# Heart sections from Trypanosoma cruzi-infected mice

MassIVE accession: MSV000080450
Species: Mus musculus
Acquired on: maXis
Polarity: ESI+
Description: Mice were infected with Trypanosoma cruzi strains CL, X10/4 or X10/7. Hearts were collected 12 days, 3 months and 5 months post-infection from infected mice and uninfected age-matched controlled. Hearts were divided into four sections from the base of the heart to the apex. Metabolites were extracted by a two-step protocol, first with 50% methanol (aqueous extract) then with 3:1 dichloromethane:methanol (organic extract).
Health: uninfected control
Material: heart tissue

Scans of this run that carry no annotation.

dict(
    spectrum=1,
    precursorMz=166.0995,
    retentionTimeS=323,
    ms2=[(81.034, 6), (82.066, 7), (83.064, 32), (84.034, 6), (84.062, 11), (104.947, 6), (107.062, 8), (109.054, 7), (111.079, 8), (123.089, 7), (124.088, 100), (125.092, 6), (126.087, 8), (147.096, 9), (148.049, 6), (148.086, 23), (149.070, 9), (150.117, 8), (166.098, 21)]
)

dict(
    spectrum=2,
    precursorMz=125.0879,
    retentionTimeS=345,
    ms2=[(81.053, 5), (83.061, 100), (84.045, 17), (84.058, 19), (102.949, 5), (107.062, 20), (116.977, 8), (125.089, 46)]
)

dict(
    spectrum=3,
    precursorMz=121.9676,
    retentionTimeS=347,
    ms2=[(80.051, 100), (80.939, 4), (83.059, 9), (95.049, 5), (96.046, 40), (98.949, 10), (107.075, 11), (108.070, 7), (121.970, 30)]
)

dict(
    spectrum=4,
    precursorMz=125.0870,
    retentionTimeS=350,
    ms2=[(80.049, 8), (81.056, 9), (83.062, 100), (84.060, 41), (107.062, 6), (108.059, 8), (116.975, 5), (125.088, 55)]
)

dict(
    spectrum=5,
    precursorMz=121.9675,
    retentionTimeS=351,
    ms2=[(78.038, 22), (80.050, 74), (80.941, 13), (83.064, 55), (94.900, 20), (96.043, 21), (106.027, 10), (107.074, 14), (108.067, 16), (121.966, 100)]
)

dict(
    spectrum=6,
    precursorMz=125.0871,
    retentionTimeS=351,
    ms2=[(83.063, 67), (84.052, 25), (85.078, 9), (98.095, 9), (101.951, 6), (107.064, 18), (116.975, 7), (125.088, 100)]
)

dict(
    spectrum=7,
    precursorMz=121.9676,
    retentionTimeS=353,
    ms2=[(80.051, 100), (82.064, 12), (83.063, 29), (100.952, 11), (121.966, 29)]
)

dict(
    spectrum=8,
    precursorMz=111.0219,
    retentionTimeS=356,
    ms2=[(84.944, 7), (97.013, 70), (98.009, 16), (106.017, 100), (107.018, 13)]
)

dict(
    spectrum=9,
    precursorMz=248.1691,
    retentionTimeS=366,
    ms2=[(79.057, 8), (83.063, 10), (96.087, 6), (107.064, 12), (108.063, 3), (109.964, 4), (124.089, 100), (134.074, 6), (148.086, 12), (151.084, 4), (165.114, 10), (166.119, 5), (177.082, 5), (205.146, 4), (230.145, 5)]
)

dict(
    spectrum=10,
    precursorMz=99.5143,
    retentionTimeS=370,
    ms2=[(74.938, 39), (76.932, 6), (84.004, 20), (84.949, 13), (88.008, 48), (89.003, 5), (92.954, 16), (95.013, 13), (97.011, 100), (97.095, 7)]
)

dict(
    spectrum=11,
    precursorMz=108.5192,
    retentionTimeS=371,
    ms2=[(75.002, 14), (78.999, 12), (84.004, 100), (87.012, 16), (89.954, 12), (93.012, 40), (97.010, 100), (97.954, 12), (98.011, 27), (102.016, 18), (106.017, 95), (107.013, 13)]
)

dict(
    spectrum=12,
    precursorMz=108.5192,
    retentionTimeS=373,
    ms2=[(74.996, 5), (84.004, 48), (87.005, 23), (89.952, 13), (92.052, 10), (92.950, 20), (93.009, 56), (96.011, 68), (97.013, 100), (97.953, 12), (98.014, 19), (101.951, 6), (103.018, 13), (103.955, 8), (104.024, 4), (105.015, 16), (105.867, 8), (106.014, 15)]
)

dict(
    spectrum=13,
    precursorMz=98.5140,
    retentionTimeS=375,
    ms2=[(74.940, 8), (77.002, 5), (84.005, 51), (85.003, 10), (86.009, 12), (87.005, 55), (87.053, 14), (89.950, 12), (90.948, 37), (93.006, 17), (96.010, 53), (97.011, 100)]
)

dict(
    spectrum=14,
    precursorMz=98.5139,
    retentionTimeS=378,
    ms2=[(74.995, 7), (84.005, 46), (84.084, 16), (86.009, 14), (88.007, 15), (90.949, 49), (93.009, 41), (96.010, 100), (97.012, 29)]
)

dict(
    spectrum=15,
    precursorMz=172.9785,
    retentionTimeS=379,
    ms2=[(81.073, 12), (83.934, 15), (84.932, 10), (88.958, 14), (89.911, 16), (90.906, 100), (92.970, 15), (99.000, 14), (102.952, 12), (107.921, 11), (108.917, 18), (113.070, 5), (115.945, 14), (116.974, 14), (117.961, 13), (118.916, 15), (118.970, 27), (120.938, 14), (120.961, 15), (126.924, 20), (126.967, 9), (132.933, 9), (133.937, 18), (137.967, 6), (144.058, 8), (144.992, 14), (151.941, 10), (167.951, 13)]
)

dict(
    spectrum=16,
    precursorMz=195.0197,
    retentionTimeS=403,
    ms2=[(82.937, 17), (83.932, 17), (84.962, 15), (88.957, 11), (89.064, 19), (89.966, 17), (92.901, 11), (92.953, 10), (104.965, 10), (106.964, 12), (107.050, 100), (126.962, 15), (129.031, 5), (135.045, 85), (136.041, 18), (141.024, 14), (144.991, 14), (148.991, 14), (155.976, 30), (166.988, 11), (169.961, 8), (189.879, 15), (190.961, 13)]
)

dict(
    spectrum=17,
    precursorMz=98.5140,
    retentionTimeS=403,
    ms2=[(87.005, 36), (89.953, 7), (90.952, 11), (91.952, 11), (96.011, 100), (96.905, 8)]
)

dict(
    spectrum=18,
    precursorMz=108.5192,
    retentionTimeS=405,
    ms2=[(77.002, 15), (84.005, 10), (86.008, 25), (87.007, 100), (89.942, 15), (90.906, 15), (93.013, 12), (95.012, 28), (96.011, 97), (97.939, 7), (102.012, 13), (104.015, 13), (105.014, 25), (107.015, 13)]
)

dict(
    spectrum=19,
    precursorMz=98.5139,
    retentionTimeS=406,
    ms2=[(86.010, 16), (87.005, 100), (90.948, 32), (92.949, 10), (93.007, 18), (96.010, 44)]
)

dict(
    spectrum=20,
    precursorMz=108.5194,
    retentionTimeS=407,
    ms2=[(86.009, 29), (87.006, 100), (87.067, 11), (90.949, 18), (91.065, 5), (94.012, 16), (95.014, 23), (96.012, 98), (97.010, 9), (102.943, 7), (105.017, 18), (106.018, 10)]
)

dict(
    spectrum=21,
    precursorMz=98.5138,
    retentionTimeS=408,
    ms2=[(84.005, 16), (87.006, 100), (87.110, 4), (88.955, 13), (89.953, 3), (90.949, 63), (96.011, 89)]
)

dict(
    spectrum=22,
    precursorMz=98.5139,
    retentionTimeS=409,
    ms2=[(75.001, 5), (78.001, 4), (87.005, 82), (88.954, 4), (90.949, 26), (96.010, 100), (97.012, 9)]
)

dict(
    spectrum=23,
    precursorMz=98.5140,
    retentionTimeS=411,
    ms2=[(74.941, 10), (77.999, 9), (85.001, 3), (86.010, 11), (87.007, 100), (87.059, 9), (88.953, 13), (89.965, 7), (90.922, 8), (90.948, 44), (90.980, 3), (93.010, 8), (95.014, 9), (95.956, 9), (96.011, 96), (96.055, 19), (96.115, 7)]
)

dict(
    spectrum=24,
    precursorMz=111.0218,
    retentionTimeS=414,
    ms2=[(78.002, 9), (86.948, 4), (87.006, 68), (87.108, 4), (88.006, 8), (88.025, 2), (88.902, 3), (88.953, 8), (89.952, 2), (90.949, 12), (92.962, 4), (94.012, 5), (95.010, 3), (96.011, 100), (97.008, 3), (99.932, 2), (99.950, 9), (100.087, 3), (100.113, 7), (100.945, 7), (102.941, 3), (105.016, 15), (106.017, 16), (108.018, 3), (108.960, 21)]
)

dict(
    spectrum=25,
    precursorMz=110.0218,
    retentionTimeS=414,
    ms2=[(86.009, 9), (87.006, 100), (88.010, 3), (88.950, 4), (89.941, 2), (90.948, 14), (91.952, 3), (93.010, 2), (94.008, 2), (95.013, 6), (96.011, 71), (97.011, 12), (98.954, 5), (99.949, 13), (101.026, 3), (105.018, 9), (106.015, 6), (107.014, 2)]
)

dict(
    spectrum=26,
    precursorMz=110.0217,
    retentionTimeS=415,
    ms2=[(75.000, 2), (84.002, 2), (86.009, 12), (87.007, 72), (90.951, 11), (95.011, 4), (96.011, 100), (97.010, 5), (99.949, 10), (105.016, 10), (106.015, 4)]
)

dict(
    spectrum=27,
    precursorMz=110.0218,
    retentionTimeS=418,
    ms2=[(78.001, 3), (86.008, 3), (87.006, 68), (90.949, 9), (95.013, 3), (96.011, 100), (97.013, 5), (99.949, 6), (104.018, 2), (105.016, 15), (106.017, 3)]
)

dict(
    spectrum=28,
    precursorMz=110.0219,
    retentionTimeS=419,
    ms2=[(78.000, 4), (86.008, 6), (87.006, 89), (88.955, 3), (90.947, 8), (95.014, 4), (96.011, 100), (97.010, 5), (99.950, 11), (105.016, 14)]
)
